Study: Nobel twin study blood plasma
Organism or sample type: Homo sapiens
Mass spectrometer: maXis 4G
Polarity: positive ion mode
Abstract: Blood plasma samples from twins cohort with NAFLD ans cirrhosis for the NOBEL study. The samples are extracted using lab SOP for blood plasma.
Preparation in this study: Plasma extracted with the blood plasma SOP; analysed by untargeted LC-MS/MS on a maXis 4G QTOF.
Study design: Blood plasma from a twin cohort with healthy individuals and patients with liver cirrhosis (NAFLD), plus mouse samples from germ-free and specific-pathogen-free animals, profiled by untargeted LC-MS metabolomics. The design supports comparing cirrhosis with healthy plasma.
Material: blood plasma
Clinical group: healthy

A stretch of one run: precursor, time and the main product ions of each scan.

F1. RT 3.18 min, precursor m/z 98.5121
77.9973  43
80.0107  18
82.9977  25
86.0050  11
87.0035  100
95.0152  15
96.0092  76

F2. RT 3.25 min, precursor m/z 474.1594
107.0462  21
154.0738  9
162.9497  14
188.9165  12
203.0384  14
267.1675  9
271.9808  11
276.9455  16
291.1200  14
292.8406  10
298.1039  11
298.1329  17
308.8404  14
321.8548  14
350.7880  10
353.0089  11
381.0127  12
383.1676  12
386.0039  11
390.9478  16
434.7709  16
435.0979  16
437.1683  10
437.8662  16
443.4854  5
445.0743  9
474.1595  100

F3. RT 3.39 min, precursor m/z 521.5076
95.0111  20
130.0436  16
165.0806  15
185.9518  14
201.0413  16
212.0220  11
224.8638  11
230.0336  19
247.9488  19
252.9775  17
254.8962  14
258.8010  13
297.1486  13
299.9798  17
326.8549  12
330.9242  17
351.9796  19
358.0559  22
368.9119  17
377.8766  14
398.9416  13
402.0323  11
413.9509  13
436.9840  16
442.4937  26
450.7897  12
467.9701  13
478.5025  23
480.4066  13
480.5083  17
480.9829  14
487.1867  14
498.4923  65
498.7220  14
507.4973  100
508.5024  14

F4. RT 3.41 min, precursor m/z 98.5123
77.9990  13
87.0036  100
88.0213  12
88.8614  5
95.0144  10
96.0077  75
97.0114  8

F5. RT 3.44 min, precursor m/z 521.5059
129.0989  18
156.9445  17
161.0204  14
208.9505  18
229.9197  18
238.9519  13
252.8631  27
257.9648  20
259.0705  24
271.1562  17
278.9204  17
292.8882  17
312.9667  13
325.1945  15
337.1089  14
342.1226  20
358.9894  17
366.0242  16
375.0979  19
380.1749  18
402.9831  21
435.9127  17
440.0045  23
446.7693  14
451.4724  17
461.7866  17
489.3090  17
495.0079  16
498.4938  100
506.3318  20
507.4433  16
507.5002  100
507.5525  24
507.9970  31
518.1882  24
519.1555  17

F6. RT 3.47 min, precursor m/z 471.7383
86.0966  100
110.0726  13
132.1017  62
201.1130  16
224.9758  11
239.1376  11
245.1834  9
246.1833  8
247.0893  10
252.9173  10
253.0971  10
265.0089  8
293.8880  7
295.2018  9
296.1561  9
301.1506  13
308.8814  13
312.8958  8
324.1406  22
328.9582  11
333.2188  14
338.9081  8
349.1332  14
350.1600  10
353.1635  8
354.1441  11
371.0530  9
373.8194  15
392.7934  13
397.1848  15
397.6877  26
398.1902  10
400.0541  9
443.0945  11
454.1792  9
470.1786  10

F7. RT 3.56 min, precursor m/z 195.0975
97.9916  13
113.9654  12
116.9780  12
135.0448  100
138.0666  22
149.0245  15
154.9855  13
163.0363  13
163.9423  20
165.0102  19
170.9568  22
172.9873  15
176.8520  20
193.0818  16

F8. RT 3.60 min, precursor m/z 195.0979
95.0867  25
96.0870  18
102.9693  17
133.9766  33
135.0439  100
137.0563  26
139.0711  56
141.0540  29
142.0517  33
148.0870  21
152.9311  28
154.9696  23
155.9564  30
157.0161  20
179.1077  13

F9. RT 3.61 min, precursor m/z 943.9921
162.0420  7
198.9081  7
234.8686  9
240.1683  9
271.9095  6
277.1028  8
303.0855  9
320.8263  7
344.9589  7
402.8571  6
404.7287  9
421.7972  6
435.7997  9
437.4645  13
441.0236  12
446.9127  7
469.8294  6
476.9961  9
498.4860  8
503.2141  8
529.8716  6
626.8592  5
628.3002  8
653.9094  6
654.4277  8
671.1318  8
681.7891  8
692.8536  9
718.6567  7
725.2333  7
746.7572  8
801.9696  8
836.7980  8
900.8303  6
941.4708  8
943.9987  100

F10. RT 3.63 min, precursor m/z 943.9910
83.0248  15
143.0495  24
272.9614  14
276.8162  12
285.0350  11
285.8723  15
300.9485  15
334.1091  12
334.8919  10
338.7974  18
368.2180  13
379.0777  12
395.8938  14
398.1429  16
429.8222  14
433.5182  14
498.0972  13
499.8476  22
500.9914  10
507.7633  12
509.8054  10
519.0486  11
534.9063  12
598.8539  13
616.9251  18
684.6625  12
730.6592  12
741.7970  16
762.7200  15
765.1698  19
775.8712  16
777.3496  15
786.9161  10
801.6721  16
810.9900  13
943.9938  100

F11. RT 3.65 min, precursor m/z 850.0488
138.0181  5
175.9867  10
227.9267  5
242.9888  6
245.9375  6
257.9263  4
267.0312  4
274.8859  5
297.9343  4
299.9247  6
306.0947  6
319.9289  6
322.9592  5
384.9366  4
393.8375  5
431.9608  4
432.9192  5
451.9596  4
478.0063  4
498.0267  6
504.8549  5
523.9820  4
540.4704  7
543.9645  12
563.9670  8
571.2728  5
585.3675  4
592.5508  4
654.8156  4
675.9943  7
709.9987  5
807.9135  4
807.9984  100
809.0020  15
809.0470  10
850.0552  17

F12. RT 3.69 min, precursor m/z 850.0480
155.9814  5
174.0870  4
212.9131  5
227.9273  5
236.9587  10
245.9430  9
248.8918  5
254.9730  4
284.9860  5
297.9343  6
299.9216  5
329.9329  4
342.9389  5
382.9246  5
422.8374  6
451.9475  7
456.8198  6
460.9919  10
509.8579  4
546.4802  6
583.9706  6
589.0535  5
600.8529  6
603.9817  7
655.9811  5
660.7372  5
687.0416  6
727.7298  5
731.3669  5
807.4363  6
807.9113  8
807.9989  100
808.3377  4
809.0013  38
818.7415  6
850.0473  36

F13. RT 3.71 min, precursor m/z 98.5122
76.0176  27
84.0161  12
87.0048  86
87.9238  10
90.9494  15
94.0269  15
96.0093  100

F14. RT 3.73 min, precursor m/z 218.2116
78.9968  13
115.9559  9
118.9813  15
124.1195  5
130.0461  12
132.9630  9
135.0783  9
152.9416  8
153.9767  15
154.9973  8
158.9820  8
159.1185  13
161.0509  12
161.1261  6
174.9909  9
182.1303  8
185.9819  8
189.0002  9
195.9499  11
198.0921  4
218.2132  100

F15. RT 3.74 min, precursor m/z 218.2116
76.9268  17
84.9429  16
88.0734  11
106.0839  12
115.9583  14
133.9653  12
139.0764  13
145.0713  14
145.9688  20
153.9575  9
153.9912  12
156.9771  12
163.1130  13
172.1369  15
179.9734  14
185.0508  10
193.9851  9
200.1360  18
218.2137  100

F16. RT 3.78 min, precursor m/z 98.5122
77.9989  40
79.0182  13
81.9361  11
82.9983  11
86.0094  14
87.0047  98
88.0245  14
95.0111  12
96.0102  100

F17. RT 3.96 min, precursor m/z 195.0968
85.9605  21
98.9857  36
134.9613  35
135.0415  30
135.1069  23
136.0360  15
138.0645  100
144.9682  24
152.9318  17
154.9966  22
159.0213  33
170.9320  29
178.0265  37

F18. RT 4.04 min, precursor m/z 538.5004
130.9999  18
150.9689  16
163.0501  10
168.9591  10
200.1592  10
210.9601  11
228.9098  13
229.9212  12
247.0896  15
258.9404  9
275.8495  10
278.9032  9
288.8452  13
288.9600  14
304.8892  10
316.0824  10
319.2635  10
323.0755  11
326.9757  15
327.1812  10
328.0392  16
364.7685  10
421.1013  10
436.9865  13
441.9324  18
443.0291  13
453.9314  11
455.0250  11
468.8463  11
498.4938  100
498.9910  34
507.5081  43
508.0020  18
508.4978  16
519.4895  9
527.5088  14

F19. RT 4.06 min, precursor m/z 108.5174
76.0185  33
77.9981  31
79.0530  41
86.0045  35
96.0100  100
106.0359  31

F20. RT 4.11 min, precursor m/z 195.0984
119.0020  45
133.0149  22
134.9322  57
135.0447  100
138.0631  55
152.9323  42
154.9756  43
164.0625  85
167.0319  65
170.9741  50
172.9739  73
177.0128  37
178.9701  43
181.0673  77

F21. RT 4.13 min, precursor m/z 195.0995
102.9657  24
107.0498  25
111.9864  39
113.9400  22
120.0798  23
134.0528  29
135.0446  100
135.9478  11
137.0540  44
138.0642  41
140.0016  21
141.0122  27
146.8350  10
151.0535  34
152.9309  16
153.0901  35
167.1387  14
172.9456  27
174.0470  25

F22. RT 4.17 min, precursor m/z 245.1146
76.0767  6
101.0505  8
102.9483  5
107.0507  7
115.0074  6
117.0682  8
120.9703  9
131.0832  7
146.9945  5
148.0211  9
148.9863  6
159.1167  17
160.1215  7
179.0345  9
181.0162  4
186.1017  6
186.9597  5
188.0582  6
205.1254  19
209.0994  8
215.0379  7
217.0855  6
229.1449  9
245.1168  100

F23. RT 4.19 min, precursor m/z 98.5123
77.9996  19
79.0152  13
79.9822  11
87.0021  100
96.0100  42

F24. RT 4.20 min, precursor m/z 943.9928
129.0573  17
194.8477  9
211.0960  11
270.9775  11
393.8668  8
406.7325  20
410.0246  10
413.9833  13
433.1239  10
525.2725  14
527.1334  14
563.2830  13
591.0425  15
601.8609  14
602.8951  9
618.8597  11
670.8666  11
678.3885  11
678.7359  8
685.9526  9
699.1980  8
700.0871  9
709.8495  10
724.8904  10
732.0990  8
758.3112  12
760.5367  20
774.8485  9
810.8159  8
819.4293  14
820.9268  10
830.7704  8
849.6467  11
872.0430  14
888.9048  9
943.9860  100

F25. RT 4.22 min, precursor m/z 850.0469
83.0202  16
125.0338  9
137.9921  8
171.9970  9
181.0860  13
211.0594  13
219.0702  9
247.9347  12
248.9177  12
276.9706  8
286.2971  14
292.9221  9
302.9960  12
319.9368  9
320.9335  9
329.9365  9
349.0439  12
362.7975  9
431.9462  15
482.8772  13
487.9876  10
535.0318  8
538.8713  14
570.4803  9
571.8339  11
575.9368  9
585.8548  8
589.8553  9
615.9651  8
630.9696  8
675.9834  14
746.4883  8
774.8343  10
807.9948  100
808.9929  28
813.2341  9

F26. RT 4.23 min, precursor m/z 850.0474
83.0169  5
164.9577  4
195.0991  5
211.0586  5
221.9465  4
236.9627  5
245.9342  4
267.9956  4
287.0446  4
287.9797  4
304.8956  4
316.0051  4
321.9476  5
365.9361  6
379.0251  4
449.9055  5
472.7697  4
506.8395  4
514.9121  4
545.3459  4
563.9496  4
583.9981  4
636.8147  4
655.9845  5
674.5618  4
675.9918  8
695.3569  4
739.6185  4
758.8099  5
786.5327  4
807.1509  8
807.9330  6
807.9961  100
809.0098  12
810.0156  7
850.0526  17

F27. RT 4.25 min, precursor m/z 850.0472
83.0225  6
155.0006  7
160.0192  6
167.9326  6
182.9734  8
185.9469  6
226.9187  7
227.9281  11
232.8956  7
232.9147  7
245.9425  6
272.9028  7
299.9236  12
319.9380  12
342.1770  6
439.9985  7
451.9510  11
523.9588  14
531.0157  7
607.9623  7
624.3102  6
631.9760  8
655.9766  9
675.9858  13
679.1725  7
693.9822  6
695.6754  8
695.9696  13
723.9514  7
742.6505  7
783.6694  6
796.8980  6
807.8954  7
808.0015  100
809.0067  22
810.0222  11

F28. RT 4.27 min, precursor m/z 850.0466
235.0911  5
246.9184  5
277.9731  5
291.9386  5
305.9036  5
331.0276  5
332.9544  8
343.7879  7
369.2057  5
384.8528  5
396.8987  5
431.9423  5
435.9310  6
439.0274  4
453.7498  5
523.0128  6
523.9648  5
541.9161  5
543.9517  8
560.9993  5
563.9587  8
583.1415  5
644.5914  5
674.8370  6
675.9674  11
677.8743  5
677.9747  7
693.3675  6
695.9849  5
714.9595  5
775.1452  5
778.0457  5
808.0043  100
808.0975  5
809.0034  14
810.5383  8

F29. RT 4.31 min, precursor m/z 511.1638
175.0407  12
187.0067  5
193.0527  9
193.9623  5
197.0457  3
229.0562  4
231.0672  4
232.9479  5
237.1499  5
247.0595  3
265.0749  5
266.0004  4
270.9794  4
275.0600  50
281.0839  9
293.0710  100
294.0432  5
294.0728  10
295.0730  8
295.9781  4
296.9118  4
297.0724  4
311.0779  33
312.0844  6
319.0579  6
350.0865  5
359.9981  4
373.0000  4
390.8918  4
407.9608  4
409.9291  4
447.1482  4
449.0661  5
492.8201  5
495.1611  4
511.1661  50

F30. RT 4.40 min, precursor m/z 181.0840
86.9401  12
97.9677  18
113.9586  14
121.0622  19
123.0403  22
128.9708  12
140.0360  12
141.9548  24
157.0712  23
157.1498  5
158.0677  7
159.0412  24
159.9718  37
162.0970  10
164.1108  25
181.0856  100

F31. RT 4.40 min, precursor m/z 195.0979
80.9533  14
84.9603  21
113.9693  27
121.0687  22
127.0674  21
129.0611  24
134.8862  17
135.0452  45
138.0649  42
152.9717  57
172.9494  17
172.9747  21
195.1014  100

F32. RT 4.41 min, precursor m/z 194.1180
89.0613  10
106.0738  11
107.0523  10
111.9663  11
113.9641  9
121.1018  7
134.8841  10
135.0428  36
135.0840  10
137.0945  18
151.8841  5
151.9473  5
151.9960  5
152.0784  7
152.1777  10
152.9498  5
159.0191  10
160.0269  13
170.9859  7
172.9502  11
173.0105  8
175.0443  11
177.0344  13
194.1154  100

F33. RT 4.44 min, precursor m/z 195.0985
76.9274  20
98.9882  34
113.9398  25
113.9597  20
130.0789  25
130.9252  30
134.9663  28
135.0444  100
135.8405  12
137.0971  14
138.0660  37
140.9021  20
153.9730  23
189.9613  20
193.1649  27

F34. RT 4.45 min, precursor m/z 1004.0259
83.0214  17
124.0848  5
153.0021  5
168.0684  5
243.1304  8
286.0670  4
377.8966  5
397.0299  5
406.9221  5
422.7617  6
426.8642  5
441.8895  6
446.8526  4
466.9380  5
471.8490  5
472.8493  4
505.0104  5
573.9061  4
576.8223  8
590.9358  5
602.7825  5
657.8118  4
679.6697  5
680.0305  4
698.8375  5
727.4425  5
779.9927  4
846.2169  5
867.4154  4
879.9633  4
943.7990  4
943.8434  6
943.9949  100
944.9780  18
945.3353  7
970.4717  10

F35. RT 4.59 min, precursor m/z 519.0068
80.0008  9
95.0110  11
150.9295  10
155.0641  14
171.0982  9
201.0591  10
229.0733  8
242.9418  9
254.9835  13
274.9229  8
277.0823  13
278.9195  9
296.9913  9
302.8657  9
338.1789  11
346.9522  10
366.9971  9
370.8059  12
371.1407  10
373.0646  8
404.4980  10
421.8617  8
424.4749  10
436.8510  10
447.0158  13
460.4881  9
480.5041  9
498.4909  63
498.9900  12
507.5005  100
507.9616  10
508.0067  19
510.5096  11
515.8695  11
516.5005  15
517.0544  12

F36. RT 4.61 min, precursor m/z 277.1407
80.9479  16
109.1009  5
115.9592  4
136.0119  9
145.9948  5
170.9624  6
171.0310  5
175.9781  4
176.1013  7
192.0238  7
192.9184  5
192.9342  5
200.9690  6
202.0379  5
206.9705  5
207.0625  8
211.0612  5
212.8679  5
213.9269  8
216.8682  5
217.1108  8
218.8228  5
218.9213  4
219.1008  8
235.0360  6
235.0879  8
235.9636  7
236.0066  8
239.0190  5
251.0799  6
252.9972  6
257.0821  5
257.1191  4
261.0843  5
267.9599  4
277.1403  100

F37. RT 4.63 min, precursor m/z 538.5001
136.9214  8
153.0550  12
194.0121  12
220.9179  15
243.9626  12
305.9034  18
306.8453  11
312.9532  8
314.2289  11
336.8968  10
340.9210  16
346.9833  13
360.9473  11
362.9570  11
369.9307  10
370.0340  10
371.4023  12
374.9732  10
393.0008  10
395.0131  11
397.4772  10
419.0550  9
427.0692  10
451.5013  16
453.9703  15
466.9272  13
469.0637  9
469.4617  10
498.4900  52
499.0040  10
501.0086  9
502.5678  10
505.5839  9
507.5016  100
508.0060  12
519.0071  33

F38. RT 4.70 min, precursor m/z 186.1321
75.0248  6
84.9606  44
85.9628  9
100.9921  6
105.9246  7
109.0650  4
111.0700  11
112.9903  9
113.9655  9
125.9836  13
127.0930  11
139.0746  9
140.9953  9
143.9993  8
144.9852  6
145.1008  15
146.1074  9
153.0927  17
161.9461  8
161.9824  10
162.0343  9
163.0315  11
163.1141  100
163.9472  14
164.0591  17
168.1432  9
180.0529  5
181.1257  41

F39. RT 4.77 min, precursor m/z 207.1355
84.9585  14
97.0299  12
126.1040  14
134.9643  7
138.9863  16
140.0356  13
148.1135  16
151.0056  18
165.0115  11
167.0334  11
172.9823  8
179.0296  15
182.0236  17
191.0716  18
207.1357  100

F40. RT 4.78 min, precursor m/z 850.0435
126.9727  3
129.1018  4
147.9578  5
151.0072  3
210.1315  4
246.9167  5
251.9122  4
261.9751  4
282.7921  3
284.7983  3
289.0256  3
296.9039  5
388.9843  3
392.9000  4
431.9478  3
441.9702  3
472.9371  3
513.9497  3
543.9797  4
559.8461  5
578.1599  6
612.0769  3
656.9852  4
675.9857  6
686.6752  3
695.9761  3
708.0410  4
725.0410  3
735.3904  3
808.0057  100
808.1132  5
808.7964  4
809.0080  13
810.1442  4
812.6753  4
850.0319  11
